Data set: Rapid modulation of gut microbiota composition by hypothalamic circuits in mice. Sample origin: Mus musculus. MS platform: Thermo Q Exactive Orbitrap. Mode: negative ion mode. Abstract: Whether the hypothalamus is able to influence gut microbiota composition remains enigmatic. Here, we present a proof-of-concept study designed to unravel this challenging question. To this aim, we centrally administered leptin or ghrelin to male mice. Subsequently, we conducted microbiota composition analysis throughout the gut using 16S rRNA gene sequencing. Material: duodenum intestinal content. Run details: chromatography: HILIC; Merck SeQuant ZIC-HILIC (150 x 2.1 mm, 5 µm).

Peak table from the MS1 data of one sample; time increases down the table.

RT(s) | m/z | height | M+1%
1046 | 157.9773 | 1.6e5 | -
1046 | 139.0049 | 4.4e4 | -
1046 | 168.0441 | 2.6e4 | -
1049 | 182.9977 | 1.2e5 | -
1049 | 236.9537 | 4.0e4 | -
1052 | 90.9826 | 2.0e5 | -
1052 | 229.0052 | 9.4e4 | -
1052 | 104.9551 | 6.1e4 | -
1052 | 295.2278 | 5.3e4 | -
1052 | 164.9485 | 5.2e4 | -
1052 | 311.2226 | 3.8e4 | -
1052 | 183.0052 | 3.3e4 | -
1052 | 62.9854 | 3.1e4 | -
1052 | 243.0098 | 2.8e4 | -
1055 | 91.0276 | 4.7e5 | -
1055 | 68.9958 | 4.1e5 | -
1055 | 282.1206 | 2.1e5 | -
1055 | 248.9220 | 1.5e5 | -
1055 | 308.1617 | 1.0e5 | -
1055 | 126.0322 | 8.6e4 | -
1055 | 136.0358 | 4.5e4 | -
1055 | 135.0464 | 3.9e4 | -
1055 | 167.0471 | 2.7e4 | -
1055 | 271.2275 | 2.5e4 | -
1055 | 135.0520 | 2.4e4 | -
1058 | 159.9731 | 1.0e5 | -
1058 | 94.9726 | 6.3e4 | -
1058 | 194.1042 | 4.3e4 | -
1058 | 82.9466 | 3.8e4 | -
1058 | 141.0206 | 3.8e4 | -
1058 | 243.0624 | 3.4e4 | -
1062 | 211.0844 | 2.7e5 | -
1062 | 268.1048 | 1.9e5 | -
1062 | 181.9387 | 8.5e4 | -
1062 | 90.9713 | 3.4e4 | -
1062 | 134.0009 | 3.1e4 | -
1062 | 269.0874 | 2.8e4 | -
1068 | 176.9178 | 1.8e5 | -
1068 | 171.0074 | 3.1e4 | -
1068 | 124.9563 | 2.8e4 | -
1071 | 130.0885 | 6.4e5 | -
1071 | 116.0730 | 1.2e5 | -
1071 | 151.0623 | 5.6e4 | -
1071 | 236.0052 | 3.7e4 | -
1074 | 101.0255 | 5.2e5 | -
1074 | 179.0572 | 3.7e5 | -
1074 | 165.0415 | 3.0e5 | -
1074 | 244.1416 | 2.8e5 | -
1074 | 148.0450 | 2.0e5 | -
1074 | 239.0777 | 1.2e5 | -
1074 | 229.0062 | 7.6e4 | -
1074 | 154.0587 | 5.1e4 | -
1074 | 223.0465 | 4.2e4 | -
1074 | 329.1833 | 3.7e4 | -
1074 | 137.0468 | 3.5e4 | -
1078 | 229.0053 | 1.0e5 | -
1078 | 224.0782 | 9.9e4 | -
1078 | 208.0832 | 9.2e4 | -
1078 | 187.0985 | 5.9e4 | -
1078 | 143.8662 | 5.7e4 | -
1078 | 205.0359 | 4.9e4 | -
1078 | 118.0241 | 4.6e4 | -
1078 | 126.8823 | 4.5e4 | -
1081 | 224.0417 | 8.9e4 | -
1081 | 242.9437 | 4.6e4 | -
1081 | 84.9437 | 4.0e4 | -
1081 | 192.0675 | 2.2e4 | -
1084 | 83.0256 | 1.4e5 | -
1084 | 342.1403 | 1.0e5 | -
1084 | 96.0100 | 6.0e4 | -
1084 | 343.1992 | 5.8e4 | -
1084 | 84.9912 | 5.7e4 | -
1087 | 274.1519 | 5.4e5 | -
1087 | 347.1936 | 1.2e5 | -
1087 | 273.1565 | 8.4e4 | -
1087 | 337.1478 | 7.5e4 | -
1087 | 91.0234 | 5.6e4 | -
1090 | 91.0271 | 4.7e5 | -
1090 | 303.1673 | 9.4e4 | -
1090 | 132.0680 | 4.8e4 | -
1090 | 136.0357 | 4.4e4 | -
1090 | 122.8956 | 4.3e4 | -
1090 | 158.0470 | 3.9e4 | -
1090 | 316.9477 | 2.8e4 | -
1094 | 116.9085 | 6.7e4 | -
1094 | 325.2387 | 4.0e4 | -
1094 | 189.8653 | 2.6e4 | -
1097 | 216.1358 | 3.7e5 | -
1097 | 228.9992 | 1.7e5 | -
1103 | 382.1207 | 6.0e4 | -
1103 | 269.0877 | 3.2e4 | -
1106 | 246.1460 | 8.5e5 | 12
1106 | 90.9804 | 3.4e5 | -
1106 | 309.1416 | 1.5e5 | -
1106 | 331.1236 | 1.4e5 | -
1106 | 314.1336 | 1.2e5 | -
1106 | 172.0989 | 3.0e4 | -
1110 | 91.0111 | 2.2e5 | -
1110 | 90.9949 | 1.7e5 | -
1110 | 91.0137 | 1.0e5 | -
1110 | 91.0221 | 6.6e4 | -
1110 | 88.9886 | 5.2e4 | -
1113 | 68.9958 | 3.5e5 | -
1113 | 202.1206 | 2.1e5 | -
1113 | 90.9826 | 1.6e5 | -
1113 | 116.0730 | 3.2e4 | -
1116 | 260.1362 | 2.6e5 | -
1116 | 312.1315 | 5.0e4 | -
1116 | 248.8872 | 3.9e4 | -
1122 | 90.9811 | 4.3e5 | -
1122 | 216.1360 | 1.1e5 | -
1122 | 137.0256 | 7.4e4 | -
1122 | 91.9910 | 6.7e4 | -
1122 | 63.9926 | 6.0e4 | -
1122 | 259.1408 | 5.8e4 | -
1122 | 164.9581 | 4.7e4 | -
1122 | 141.0318 | 3.9e4 | -
1122 | 84.9437 | 3.9e4 | -
1122 | 159.9663 | 3.5e4 | -
1122 | 210.9322 | 3.0e4 | -
1129 | 257.8194 | 2.0e5 | -
1129 | 255.8222 | 1.9e5 | -
1129 | 259.8162 | 5.2e4 | -
1129 | 144.0465 | 4.0e4 | -
1129 | 450.2865 | 3.2e4 | -
1129 | 185.0129 | 2.7e4 | -
1132 | 90.9844 | 5.2e4 | -
1132 | 90.9752 | 4.1e4 | -
1132 | 112.0417 | 3.7e4 | -
1132 | 236.0054 | 3.5e4 | -
1132 | 173.9664 | 2.7e4 | -
1135 | 101.0255 | 6.6e5 | -
1135 | 164.0727 | 3.5e5 | -
1135 | 232.1305 | 2.7e5 | -
1135 | 148.0450 | 2.5e5 | -
1135 | 71.0139 | 2.3e5 | -
1135 | 224.0781 | 9.4e4 | -
1135 | 239.0777 | 9.3e4 | -
1135 | 151.0624 | 6.5e4 | -
1135 | 162.0500 | 6.2e4 | -
1135 | 74.0249 | 5.6e4 | -
1135 | 627.2514 | 5.0e4 | -
1135 | 197.0230 | 5.0e4 | -
1135 | 154.0587 | 5.0e4 | -
1135 | 205.0360 | 4.2e4 | -
1135 | 139.0526 | 4.0e4 | -
1135 | 159.0311 | 3.2e4 | -
1135 | 155.8753 | 2.9e4 | -
1138 | 75.0090 | 4.7e5 | -
1138 | 197.8088 | 1.5e5 | -
1138 | 187.1096 | 1.3e5 | -
1138 | 201.1254 | 1.2e5 | -
1138 | 195.8117 | 1.1e5 | -
1138 | 208.0550 | 8.6e4 | -
1138 | 267.0718 | 6.3e4 | -
1138 | 160.0626 | 5.8e4 | -
1138 | 208.0832 | 5.1e4 | -
1138 | 82.9467 | 4.8e4 | -
1138 | 130.9935 | 3.6e4 | -
1138 | 141.0206 | 3.5e4 | -
1138 | 191.9296 | 2.5e4 | -
1142 | 229.1560 | 5.6e4 | -
1142 | 163.0413 | 4.6e4 | -
1142 | 181.9482 | 4.5e4 | -
1142 | 157.8845 | 4.3e4 | -
1142 | 209.9198 | 3.8e4 | -
1142 | 343.8938 | 3.2e4 | -
1142 | 299.2590 | 2.6e4 | -
1145 | 115.0162 | 5.2e4 | -
1145 | 136.9111 | 4.2e4 | -
1145 | 185.8461 | 2.8e4 | -
1148 | 91.0273 | 4.4e5 | -
1148 | 188.8623 | 1.3e5 | -
1148 | 164.9485 | 3.5e4 | -
1148 | 214.9543 | 3.4e4 | -
1151 | 91.0155 | 1.5e5 | -
1151 | 126.0210 | 5.1e4 | -
1154 | 199.8504 | 7.0e4 | -
1154 | 174.8298 | 6.9e4 | -
1154 | 94.9726 | 6.6e4 | -
1154 | 224.9998 | 6.3e4 | -
1154 | 254.0152 | 4.0e4 | -
1154 | 218.8767 | 3.0e4 | -
1158 | 91.0282 | 3.4e5 | -
1158 | 170.8343 | 3.3e5 | -
1158 | 168.8372 | 1.9e5 | -
1158 | 197.8529 | 1.5e5 | -
1158 | 172.8310 | 1.5e5 | -
1158 | 195.8559 | 1.1e5 | -
1158 | 73.9708 | 4.1e4 | -
1161 | 90.9813 | 4.3e5 | -
1161 | 136.0358 | 6.4e4 | -
1161 | 289.0677 | 6.2e4 | -
1161 | 124.8923 | 4.7e4 | -
1161 | 135.9221 | 4.5e4 | -
1161 | 185.0940 | 4.5e4 | -
1161 | 182.8976 | 4.3e4 | -
1164 | 197.0231 | 4.0e4 | -
1164 | 159.9665 | 3.3e4 | -
1167 | 155.8754 | 5.2e4 | -
1167 | 170.9454 | 4.7e4 | -
1167 | 181.0377 | 4.4e4 | -
1167 | 315.8337 | 3.7e4 | -
1170 | 107.9951 | 6.1e4 | -
1170 | 225.9270 | 5.9e4 | -
1170 | 238.9321 | 4.5e4 | -
1170 | 163.9300 | 3.1e4 | -
1170 | 172.0990 | 2.8e4 | -
1174 | 91.0282 | 4.0e5 | -
1174 | 83.0256 | 1.2e5 | -
1174 | 243.0624 | 4.7e4 | -
1174 | 84.9437 | 4.2e4 | -
1174 | 316.9216 | 4.1e4 | -
1177 | 91.0154 | 1.9e5 | -
1177 | 168.8880 | 1.2e5 | -
1177 | 124.9852 | 6.9e4 | -
1177 | 209.9496 | 6.7e4 | -
1177 | 210.8679 | 5.4e4 | -
1177 | 88.9886 | 4.6e4 | -
1177 | 172.9423 | 3.3e4 | -
1177 | 203.0833 | 2.5e4 | -
1180 | 194.0831 | 3.0e4 | -
1180 | 173.0576 | 2.6e4 | -
1183 | 178.9213 | 4.3e4 | -
1183 | 209.9198 | 3.3e4 | -
1186 | 216.8774 | 8.3e5 | -
1186 | 159.8798 | 5.8e5 | -
1186 | 91.0277 | 4.4e5 | -
1186 | 212.8854 | 1.8e5 | -
1186 | 243.8993 | 1.7e5 | -
1186 | 231.9438 | 1.2e5 | -
1186 | 122.8955 | 1.1e5 | -
1186 | 215.8809 | 8.0e4 | -
1186 | 245.8948 | 7.3e4 | -
1186 | 213.9115 | 6.1e4 | -
1186 | 92.9287 | 5.9e4 | -
1186 | 181.9482 | 4.2e4 | -
1186 | 170.8851 | 3.5e4 | -
1186 | 191.8628 | 3.5e4 | -
1190 | 241.8993 | 4.5e5 | -
1190 | 90.9802 | 2.3e5 | -
1190 | 186.8984 | 1.8e5 | -
1190 | 204.9251 | 7.5e4 | -
1190 | 91.0229 | 7.0e4 | -
1190 | 292.9865 | 2.9e4 | -
1193 | 248.9605 | 9.2e4 | -
1193 | 188.8957 | 6.6e4 | -
1193 | 159.9875 | 2.9e4 | -
1196 | 140.0366 | 5.9e4 | -
1196 | 343.8945 | 3.5e4 | -
1199 | 107.9951 | 7.0e4 | -
1199 | 104.9551 | 6.3e4 | -
1202 | 279.2330 | 1.5e5 | -
1202 | 265.9505 | 5.5e4 | -
1202 | 187.8736 | 4.5e4 | -
1202 | 151.0624 | 4.0e4 | -
1202 | 146.0294 | 3.9e4 | -
1202 | 159.0675 | 3.8e4 | -
1202 | 162.9835 | 3.2e4 | -
1202 | 173.9664 | 3.1e4 | -
1205 | 179.0571 | 3.4e5 | -
1205 | 68.9958 | 2.8e5 | -
1205 | 123.0628 | 1.4e5 | -
1205 | 224.0781 | 8.1e4 | -
1205 | 248.8871 | 4.9e4 | -
1205 | 259.8161 | 4.1e4 | -
1205 | 223.0467 | 3.8e4 | -
1205 | 173.0829 | 2.7e4 | -
1209 | 207.0516 | 8.7e5 | -
1209 | 105.0205 | 7.0e5 | -
1209 | 116.0367 | 1.9e5 | -
1209 | 159.0786 | 1.4e5 | -
1209 | 187.0984 | 7.5e4 | -
1209 | 173.0941 | 5.6e4 | -
1209 | 229.1561 | 5.5e4 | -
1209 | 157.8845 | 5.2e4 | -
1209 | 160.0626 | 5.1e4 | -
1209 | 227.0777 | 5.1e4 | -
1209 | 162.0500 | 4.3e4 | -
1209 | 197.0229 | 4.0e4 | -
1209 | 243.0625 | 3.8e4 | -
1209 | 129.0324 | 3.6e4 | -
1209 | 174.0419 | 3.3e4 | -
1209 | 239.9040 | 2.9e4 | -
1209 | 227.1407 | 2.4e4 | -
1215 | 183.8492 | 7.5e4 | -
1215 | 236.9536 | 5.2e4 | -
1215 | 152.9972 | 3.4e4 | -
1218 | 91.0113 | 2.5e5 | -
1218 | 182.9806 | 6.8e4 | -
1218 | 113.0564 | 5.6e4 | -
1218 | 114.9912 | 4.2e4 | -
1222 | 259.9335 | 2.0e5 | -
1222 | 213.8838 | 1.0e5 | -
1222 | 186.8649 | 7.9e4 | -
1222 | 320.8866 | 6.8e4 | -
1222 | 249.9048 | 5.3e4 | -
1222 | 337.8772 | 4.9e4 | -
1222 | 206.9224 | 4.7e4 | -
1222 | 194.1042 | 4.2e4 | -
1222 | 344.9115 | 3.3e4 | -
1222 | 159.0674 | 3.2e4 | -
1225 | 164.9283 | 2.1e5 | -
1225 | 92.0351 | 8.3e4 | -
1225 | 276.9238 | 6.1e4 | -
1225 | 303.9599 | 4.8e4 | -
1225 | 90.9344 | 4.0e4 | -
1228 | 191.9472 | 5.2e5 | -
1228 | 242.9436 | 3.8e5 | -
1228 | 225.9271 | 2.8e5 | -
1228 | 218.9829 | 1.9e5 | -
1228 | 181.9185 | 1.4e5 | -
1228 | 310.9311 | 1.2e5 | -
1228 | 182.9977 | 9.7e4 | -
1228 | 235.9726 | 8.2e4 | -
1228 | 286.9696 | 8.0e4 | -
1228 | 348.9406 | 4.3e4 | -
1228 | 116.9085 | 4.1e4 | -
1228 | 135.9722 | 3.8e4 | -
1231 | 91.0276 | 4.4e5 | -
1231 | 68.9958 | 3.1e5 | -
1231 | 304.9141 | 1.8e5 | -
1231 | 122.0260 | 1.4e5 | -
1231 | 372.9018 | 9.1e4 | -
1231 | 321.9042 | 8.9e4 | -
1231 | 166.9254 | 6.7e4 | -
1231 | 327.9214 | 6.7e4 | -
1231 | 84.9912 | 5.2e4 | -
1231 | 69.0095 | 4.2e4 | -
1231 | 300.9018 | 4.1e4 | -
1231 | 220.9628 | 3.0e4 | -
1235 | 208.9368 | 1.9e5 | -
1235 | 146.9624 | 1.3e5 | -
1235 | 90.9764 | 4.0e4 | -
1238 | 178.9500 | 7.7e4 | -
1238 | 451.2705 | 3.0e4 | -
1238 | 156.0676 | 2.7e4 | -
1241 | 146.9634 | 1.5e5 | -
1241 | 232.9151 | 6.4e4 | -
1241 | 188.9726 | 5.3e4 | -
1241 | 130.9935 | 4.3e4 | -
1244 | 198.9082 | 6.1e4 | -
1244 | 131.0475 | 3.4e4 | -
1244 | 91.0329 | 3.1e4 | -
1248 | 181.0378 | 3.3e4 | -
1251 | 90.9814 | 4.4e5 | -
1251 | 378.9186 | 3.7e4 | -
1251 | 154.0588 | 2.8e4 | -
1254 | 118.9053 | 5.2e4 | -
1254 | 192.0675 | 4.9e4 | -
1254 | 96.0100 | 4.3e4 | -
1254 | 185.0940 | 4.0e4 | -
1254 | 227.0780 | 2.7e4 | -
1257 | 182.9979 | 9.3e4 | -
1257 | 237.9507 | 4.0e4 | -
1257 | 238.9321 | 3.2e4 | -
1264 | 94.0121 | 7.0e4 | -
1264 | 327.2333 | 5.1e4 | -
1264 | 114.9911 | 4.9e4 | -
1264 | 125.0368 | 4.0e4 | -
1264 | 160.0626 | 3.1e4 | -
1267 | 84.9437 | 4.2e4 | -
1267 | 165.8375 | 3.6e4 | -
1267 | 192.0343 | 3.3e4 | -
1267 | 174.0418 | 3.1e4 | -
1270 | 91.0144 | 1.4e5 | -
1270 | 182.9810 | 6.8e4 | -
1270 | 315.8336 | 3.6e4 | -
1273 | 90.9807 | 4.4e5 | -
1273 | 68.9958 | 3.0e5 | -
1273 | 144.9246 | 3.2e4 | -
1273 | 164.9486 | 2.9e4 | -
1277 | 197.8529 | 5.7e4 | -
1280 | 90.9827 | 1.3e5 | -
1280 | 316.9213 | 4.2e4 | -
1283 | 185.0938 | 2.6e4 | -
1286 | 157.8845 | 3.9e4 | -
1289 | 197.8086 | 1.5e5 | -
1289 | 255.8221 | 1.5e5 | -
1289 | 195.8117 | 8.3e4 | -
1289 | 168.8373 | 7.9e4 | -
1289 | 82.9467 | 5.5e4 | -
1289 | 259.8159 | 4.3e4 | -
1289 | 137.0467 | 3.6e4 | -
1289 | 189.8707 | 3.5e4 | -
1289 | 213.9175 | 2.9e4 | -
1293 | 165.0418 | 1.8e5 | -
1293 | 170.8343 | 1.2e5 | -
1293 | 240.9023 | 5.4e4 | -
1293 | 191.9316 | 2.8e4 | -
1293 | 269.0876 | 2.7e4 | -
1296 | 195.8560 | 5.6e4 | -
1296 | 172.8312 | 5.5e4 | -
1296 | 136.0358 | 5.3e4 | -
1296 | 62.9854 | 4.2e4 | -
1296 | 73.9708 | 3.9e4 | -
1296 | 162.9835 | 3.5e4 | -
1299 | 91.0278 | 4.5e5 | -
1299 | 90.9979 | 2.3e5 | -
1299 | 327.2332 | 4.6e4 | -
